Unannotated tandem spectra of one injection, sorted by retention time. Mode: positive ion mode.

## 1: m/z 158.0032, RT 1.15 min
78.9972 14; 97.0076 44; 106.9919 60; 125.0025 100; 158.0029 2

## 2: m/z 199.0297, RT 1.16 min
78.9973 4; 97.0078 19; 106.9921 40; 125.0027 100; 148.0187 2; 158.0032 43; 176.0137 29

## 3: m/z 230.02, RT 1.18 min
97.0079 3; 111.0235 14; 121.0078 18; 139.0184 34; 163.0183 4; 164.9978 2; 179.0135 9; 188.9978 6; 192.9928 3; 203.9712 2; 207.0085 100

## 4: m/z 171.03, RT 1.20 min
78.9973 10; 97.0078 80; 102.0131 3; 120.0238 45; 130.0081 56; 148.0187 100

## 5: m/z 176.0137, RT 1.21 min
78.9972 5; 97.0077 27; 106.9920 43; 125.0025 100; 130.0078 2; 148.0185 4; 158.0030 23; 176.0135 13

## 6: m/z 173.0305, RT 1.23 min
90.9034 5; 97.0078 4; 99.0034 11; 122.0194 65; 128.9509 2; 131.9299 4; 132.0038 20; 149.9407 13; 149.9795 2; 150.0144 100

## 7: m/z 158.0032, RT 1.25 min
78.9972 16; 97.0076 46; 106.9919 62; 125.0025 100; 158.0029 2

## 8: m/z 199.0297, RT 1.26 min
78.9973 4; 97.0078 19; 106.9921 41; 125.0027 100; 148.0188 2; 158.0032 43; 176.0137 28

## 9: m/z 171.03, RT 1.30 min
78.9973 10; 97.0077 79; 102.0131 3; 120.0237 44; 130.0081 58; 148.0186 100

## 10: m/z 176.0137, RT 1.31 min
78.9972 5; 97.0077 27; 106.9920 42; 125.0025 100; 130.0078 2; 148.0185 4; 158.0030 24; 176.0135 14

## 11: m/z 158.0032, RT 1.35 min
78.9972 14; 97.0076 44; 106.9919 60; 125.0024 100; 158.0029 2

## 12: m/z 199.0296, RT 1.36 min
78.9973 4; 97.0078 19; 106.9921 41; 125.0027 100; 148.0188 2; 158.0031 44; 176.0136 29

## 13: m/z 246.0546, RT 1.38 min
88.0394 2; 94.0288 2; 95.0606 18; 97.0761 4; 109.0763 4; 111.0555 14; 135.0792 3; 136.0871 1; 138.1028 31; 152.0822 6; 159.0230 3; 161.0393 1; 200.0492 59; 203.9711 1; 205.0287 3; 218.0604 4; 222.9327 7; 222.9616 3; 229.9574 2; 246.0547 100

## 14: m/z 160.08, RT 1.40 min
78.9973 5; 90.9478 11; 97.0078 36; 106.9921 14; 107.9506 1; 107.9954 2; 108.9584 3; 108.9964 12; 113.9639 59; 125.0027 41; 125.9612 3; 126.0061 4; 126.9617 2; 127.0069 37; 128.9509 3; 129.9529 6; 130.0653 2; 131.9744 35; 132.0809 8; 135.9454 3; 136.9453 2; 141.9589 3; 146.9616 2; 147.9636 7; 153.9561 3; 154.9572 3; 154.9904 1; 160.0760 100

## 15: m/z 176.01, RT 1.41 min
78.9972 5; 97.0076 26; 106.9919 42; 125.0025 100; 130.0078 2; 148.0185 4; 158.0030 24; 176.0135 14

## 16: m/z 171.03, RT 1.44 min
78.9973 9; 97.0078 78; 102.0131 3; 120.0238 44; 130.0081 55; 148.0187 100

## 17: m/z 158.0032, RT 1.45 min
78.9972 15; 97.0076 45; 106.9919 59; 125.0025 100; 158.0029 2

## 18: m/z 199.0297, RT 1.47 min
78.9973 4; 97.0078 19; 106.9921 41; 125.0027 100; 148.0187 2; 158.0032 43; 176.0137 28

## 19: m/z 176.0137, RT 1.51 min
78.9972 5; 97.0076 26; 106.9919 41; 125.0025 100; 130.0078 2; 148.0185 4; 158.0030 23; 176.0134 14

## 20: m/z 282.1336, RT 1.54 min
88.0758 3; 105.0700 3; 107.0859 3; 111.0807 2; 120.0810 5; 132.0809 2; 149.0965 9; 151.0759 9; 152.1073 5; 160.0762 3; 164.0710 2; 178.0866 16; 191.1064 4; 194.1176 8; 212.9326 4; 218.1184 3; 222.1128 3; 222.9619 6; 224.0924 12; 235.9930 9; 236.1286 29; 240.1237 5; 240.9723 2; 254.0033 5; 254.0608 2; 263.9880 2; 264.1212 3; 282.1342 100

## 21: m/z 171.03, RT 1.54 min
78.9973 9; 97.0078 76; 102.0130 3; 120.0238 44; 130.0081 56; 148.0187 100

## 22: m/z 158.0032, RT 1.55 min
78.9972 15; 97.0076 46; 106.9919 59; 125.0025 100; 158.0029 2

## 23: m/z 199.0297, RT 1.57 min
78.9973 4; 97.0078 19; 106.9921 41; 125.0027 100; 158.0031 43; 176.0137 28

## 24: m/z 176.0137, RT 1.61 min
78.9972 5; 97.0076 26; 106.9919 42; 125.0025 100; 130.0078 2; 148.0185 4; 158.0029 23; 176.0134 14

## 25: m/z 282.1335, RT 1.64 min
88.0757 2; 93.0700 2; 94.0651 2; 105.0702 2; 107.0856 2; 111.0809 2; 131.0855 2; 132.0809 2; 149.0963 9; 151.0756 9; 160.0764 3; 164.0710 1; 176.1071 3; 178.0865 15; 191.1067 6; 194.1177 11; 206.0813 2; 212.9328 2; 218.1183 3; 222.1120 3; 222.9609 3; 224.0921 14; 235.9925 4; 236.1284 31; 240.1232 6; 254.0045 2; 264.1243 3; 282.1338 100

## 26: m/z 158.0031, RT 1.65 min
78.9971 14; 97.0076 45; 106.9918 59; 125.0024 100; 158.0028 2

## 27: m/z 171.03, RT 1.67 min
78.9973 9; 97.0077 75; 102.0130 3; 120.0237 44; 130.0081 55; 148.0186 100

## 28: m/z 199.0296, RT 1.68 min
78.9972 3; 97.0077 18; 106.9920 40; 125.0026 100; 158.0031 43; 176.0135 28

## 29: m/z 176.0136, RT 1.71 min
78.9972 5; 97.0076 25; 106.9919 40; 125.0025 100; 130.0078 2; 148.0185 4; 158.0029 23; 176.0134 14

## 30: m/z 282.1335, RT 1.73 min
80.0498 2; 88.0760 1; 94.0653 2; 105.0702 3; 107.0856 2; 111.0804 2; 120.0809 1; 131.0857 2; 132.0811 3; 149.0964 9; 151.0756 9; 160.0759 4; 176.1071 2; 178.0866 15; 190.1227 1; 191.1068 5; 194.1178 11; 206.0816 2; 212.9328 2; 218.1176 2; 222.1127 3; 222.9615 2; 224.0922 13; 235.9935 3; 236.1285 30; 240.1233 6; 264.1234 3; 282.1338 100

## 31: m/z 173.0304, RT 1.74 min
90.9033 3; 97.0077 3; 99.0034 11; 122.0194 66; 131.9298 2; 132.0037 19; 149.9407 9; 150.0144 100

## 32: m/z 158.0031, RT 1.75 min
78.9972 14; 97.0076 46; 106.9919 57; 125.0024 100; 158.0028 2

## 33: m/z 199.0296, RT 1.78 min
78.9972 3; 97.0077 17; 106.9920 39; 125.0026 100; 158.0031 43; 176.0136 29

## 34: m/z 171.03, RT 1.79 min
78.9973 9; 97.0078 75; 102.0131 3; 120.0237 45; 130.0081 55; 148.0187 100

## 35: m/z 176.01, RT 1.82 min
78.9972 5; 97.0076 27; 106.9919 41; 125.0025 100; 148.0185 4; 158.0030 23; 176.0134 14

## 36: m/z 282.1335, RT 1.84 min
80.0498 2; 93.0701 1; 94.0651 2; 105.0700 2; 107.0857 2; 111.0807 2; 131.0856 2; 132.0810 2; 149.0964 8; 151.0756 10; 160.0759 4; 164.0710 1; 172.0608 1; 176.1072 2; 178.0865 16; 190.1228 2; 191.1068 6; 194.1178 11; 206.0813 2; 209.1172 1; 218.1178 2; 222.1129 3; 224.0923 14; 235.9933 1; 236.1285 30; 240.1233 6; 264.1229 2; 282.1337 100

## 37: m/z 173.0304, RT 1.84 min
90.9033 3; 97.0077 3; 99.0034 11; 122.0194 64; 132.0037 19; 149.9406 8; 150.0144 100

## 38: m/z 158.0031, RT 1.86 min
78.9972 14; 97.0076 46; 106.9918 57; 125.0024 100; 158.0028 2

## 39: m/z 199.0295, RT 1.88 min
78.9972 4; 97.0077 18; 106.9920 40; 125.0026 100; 148.0186 2; 158.0031 43; 176.0136 29

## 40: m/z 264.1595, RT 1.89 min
178.9715 10; 180.1385 3; 181.1466 3; 192.0032 2; 194.9665 3; 196.0971 14; 222.9615 65; 235.9928 5; 240.9719 16; 246.1121 3; 247.9584 4; 254.0034 3; 256.9641 4; 264.1596 100

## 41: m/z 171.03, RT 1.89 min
78.9973 10; 97.0078 77; 102.0131 3; 120.0238 45; 130.0081 54; 148.0187 100

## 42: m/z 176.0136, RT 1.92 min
78.9972 5; 97.0076 27; 106.9919 41; 125.0025 100; 130.0078 2; 148.0185 4; 158.0029 24; 176.0134 14

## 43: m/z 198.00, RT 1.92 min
126.9555 2; 144.9661 2; 151.0631 2; 156.9752 6; 166.0865 18; 174.9852 100; 179.9903 3; 198.0011 34

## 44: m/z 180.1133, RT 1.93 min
91.0544 4; 93.0701 4; 103.0542 2; 121.0649 100; 134.0961 2; 137.0948 2; 148.0758 3; 156.9744 4; 156.9868 25; 162.0551 2; 162.0909 3; 162.1281 4; 174.9852 83; 180.1124 89

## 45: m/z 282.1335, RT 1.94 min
80.0497 1; 93.0699 1; 94.0652 2; 105.0700 3; 107.0856 2; 111.0805 2; 126.0552 1; 131.0856 2; 132.0808 3; 149.0963 9; 151.0755 9; 160.0759 4; 164.0707 1; 172.0606 1; 176.1071 2; 178.0864 16; 190.1228 2; 191.1068 6; 194.1177 11; 206.0814 2; 209.1174 1; 218.1180 3; 222.1128 4; 224.0921 14; 236.1284 32; 240.1232 7; 264.1230 2; 282.1335 100

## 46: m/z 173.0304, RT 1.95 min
90.9033 3; 97.0077 3; 99.0033 11; 122.0194 64; 132.0037 20; 149.9406 6; 150.0144 100

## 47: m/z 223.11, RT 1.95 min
120.0809 38; 150.9763 3; 166.9714 7; 178.9713 100; 184.9817 2; 194.9662 17; 196.9819 4; 223.1095 3

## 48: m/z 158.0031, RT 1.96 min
78.9972 14; 97.0076 45; 106.9919 55; 125.0024 100; 158.0028 2

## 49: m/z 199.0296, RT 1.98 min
78.9972 3; 97.0077 18; 106.9920 40; 125.0026 100; 148.0186 2; 158.0031 43; 176.0135 28

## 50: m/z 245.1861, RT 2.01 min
83.0857 4; 100.1122 96; 111.0442 3; 117.1387 7; 142.0502 2; 201.0335 2; 209.1651 23; 210.1492 3; 227.1756 10; 245.1863 100

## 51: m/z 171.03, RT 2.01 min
78.9973 9; 97.0077 78; 102.0131 3; 120.0237 47; 129.1024 2; 130.0081 56; 148.0186 100

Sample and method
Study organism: Pseudonitzschia
Mass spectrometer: Q-Exactive
Material: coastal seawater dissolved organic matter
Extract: unfiltered
Setting: coastal seawater site
Dataset: Pseudonitzschia Metabolomes
Accession: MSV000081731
